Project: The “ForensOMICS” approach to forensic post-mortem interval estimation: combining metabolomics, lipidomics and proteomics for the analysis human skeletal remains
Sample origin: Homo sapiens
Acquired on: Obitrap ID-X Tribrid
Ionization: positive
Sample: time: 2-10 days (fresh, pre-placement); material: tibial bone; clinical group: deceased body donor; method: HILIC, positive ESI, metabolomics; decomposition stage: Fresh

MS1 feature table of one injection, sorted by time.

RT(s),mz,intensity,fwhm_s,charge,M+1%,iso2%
579,168.0737,3.4e5,5,-,-,-
579,126.0544,3.3e5,13,-,-,-
579,288.9209,2.3e5,27,-,-,-
579,173.4595,1.7e5,4,-,-,-
579,490.2373,1.5e5,6,-,-,-
579,279.1417,1.4e5,4,-,-,-
579,468.2553,1.0e5,5,-,-,-
579,623.9523,1.0e5,6,-,-,-
579,385.2190,9.9e4,5,-,-,-
579,257.1597,8.7e4,4,-,-,-
579,197.0889,7.8e4,4,-,-,-
579,286.1864,7.7e4,5,-,-,-
579,412.2181,7.2e4,5,-,-,-
579,117.1381,1.5e5,13,-,-,-
580,397.2186,2.7e5,5,1,13,23
580,651.3078,1.1e5,6,1,45,-
580,173.4625,1.0e5,4,-,-,-
581,130.1585,3.4e5,7,-,-,-
581,419.2006,2.7e5,5,1,20,-
581,244.2122,1.6e5,3,-,-,-
581,455.2603,1.5e5,5,-,-,-
581,704.0071,1.4e5,15,-,-,-
581,399.2345,1.3e5,5,-,-,-
581,186.1229,1.2e5,3,-,-,-
581,608.3834,1.0e5,12,-,-,-
581,302.1699,9.8e4,8,-,-,-
581,477.2423,8.7e4,6,-,-,-
581,421.2163,7.5e4,8,-,-,-
581,731.4570,7.2e4,2,-,-,-
581,355.1967,1.8e5,5,1,32,38
581,377.1790,1.3e5,4,-,-,-
581,300.1655,8.1e4,4,-,-,-
582,322.1475,8.9e4,4,-,-,-
583,356.1920,4.2e5,4,1,16,-
583,378.1743,3.1e5,4,1,21,-
583,182.0893,2.9e5,4,-,-,-
583,330.1871,1.1e5,5,-,-,-
583,478.2381,7.5e4,5,-,-,-
583,259.1504,2.5e5,5,-,-,-
583,223.1909,1.6e5,4,-,-,-
